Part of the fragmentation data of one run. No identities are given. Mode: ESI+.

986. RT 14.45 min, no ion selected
top (over 50%):
766.553, 680.432
high (20 to 50%):
740.533, 681.473, 767.543, 516.289, 794.553, 737.559
mid (5 to 20%):
812.515, 738.591, 502.264, 739.523, 653.541, 816.714, 788.572, 768.528, 528.343, 765.702, 530.281, 679.475, 741.553, 682.396

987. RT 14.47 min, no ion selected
top (over 50%):
680.425, 766.560
high (20 to 50%):
767.529, 516.326, 681.392, 740.524, 737.581, 653.494
mid (5 to 20%):
794.604, 502.239, 788.577, 768.559, 812.519, 782.579, 738.623, 741.528, 528.265, 530.287, 816.660, 840.589, 696.297, 792.538

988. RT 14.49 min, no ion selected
top (over 50%):
680.431, 766.558
high (20 to 50%):
767.548, 740.556, 516.248, 681.443, 794.581, 502.199, 737.546
mid (5 to 20%):
816.564, 768.666, 653.447, 741.577, 738.556, 812.481, 739.546, 679.377, 840.629, 530.266, 782.594, 788.558, 654.498

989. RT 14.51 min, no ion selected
top (over 50%):
680.430, 766.587
high (20 to 50%):
767.543, 516.328, 681.413, 794.661, 740.647, 812.574, 502.350, 653.474
mid (5 to 20%):
737.529, 528.261, 741.488, 768.595, 788.426, 738.779, 813.519, 840.575, 817.618, 816.604, 814.582, 782.611

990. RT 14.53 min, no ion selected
top (over 50%):
680.420, 766.566
high (20 to 50%):
740.619, 681.372, 767.550, 794.536, 516.320, 737.638
mid (5 to 20%):
812.596, 502.250, 816.513, 741.459, 653.399, 768.656, 528.330, 795.602, 696.422, 788.650, 738.585, 679.442, 765.541, 813.512

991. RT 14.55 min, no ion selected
top (over 50%):
680.509, 766.560
high (20 to 50%):
740.646, 681.462, 767.571, 516.258, 812.529, 737.581, 653.442, 794.591
mid (5 to 20%):
502.275, 816.574, 768.614, 741.572, 782.557, 788.570, 739.442, 696.391, 528.291, 813.564, 738.640, 790.539

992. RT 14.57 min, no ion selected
top (over 50%):
680.499, 766.558
high (20 to 50%):
681.391, 767.546, 740.512, 737.636, 794.649
mid (5 to 20%):
782.529, 816.599, 738.612, 516.255, 741.503, 502.290, 795.590, 653.463, 840.561, 788.540, 696.341, 792.574, 768.542, 739.598, 765.563

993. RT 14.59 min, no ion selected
top (over 50%):
680.424, 766.537
high (20 to 50%):
740.506, 681.445, 516.256, 767.525, 502.227, 737.561
mid (5 to 20%):
816.659, 794.595, 768.573, 738.518, 812.488, 788.584, 528.186, 517.242, 739.513, 653.541, 654.443, 795.724, 741.585, 769.535

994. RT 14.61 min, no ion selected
top (over 50%):
680.431, 766.579
high (20 to 50%):
767.667, 681.421, 516.284, 740.543, 794.550
mid (5 to 20%):
502.306, 653.471, 737.552, 812.517, 768.587, 530.267, 816.625, 738.579, 795.594, 788.524, 840.603, 765.639, 528.236, 739.577, 782.544

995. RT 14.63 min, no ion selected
top (over 50%):
680.415, 766.595
high (20 to 50%):
767.666, 681.436, 740.537, 516.292, 794.597, 812.542, 502.242
mid (5 to 20%):
737.556, 792.552, 528.349, 738.592, 788.662, 782.481, 816.573, 741.522, 768.615, 517.320, 653.511, 840.502, 795.651

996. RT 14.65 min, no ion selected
top (over 50%):
680.435, 766.529
high (20 to 50%):
740.589, 681.505, 767.548, 516.295, 737.547, 653.492, 794.623
mid (5 to 20%):
502.304, 812.555, 739.506, 788.461, 738.650, 682.411, 741.608, 840.638, 768.653, 816.566, 528.256, 789.536, 795.632

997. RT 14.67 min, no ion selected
top (over 50%):
680.525, 766.591
high (20 to 50%):
767.535, 740.509, 681.438, 737.559, 516.318, 738.523
mid (5 to 20%):
794.575, 768.552, 795.591, 653.409, 502.200, 788.584, 816.666, 530.347, 528.296, 792.663, 739.540, 679.441, 503.262, 812.513

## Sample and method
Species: Mus musculus
MS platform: TSQ Altis
Preparation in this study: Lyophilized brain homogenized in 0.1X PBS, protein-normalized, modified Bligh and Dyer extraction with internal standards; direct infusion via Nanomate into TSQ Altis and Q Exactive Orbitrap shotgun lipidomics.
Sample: treatment: PLX5622 diet (microglial depletion); material: cerebrum (brain); chromatography: None (Direct infusion)
Project: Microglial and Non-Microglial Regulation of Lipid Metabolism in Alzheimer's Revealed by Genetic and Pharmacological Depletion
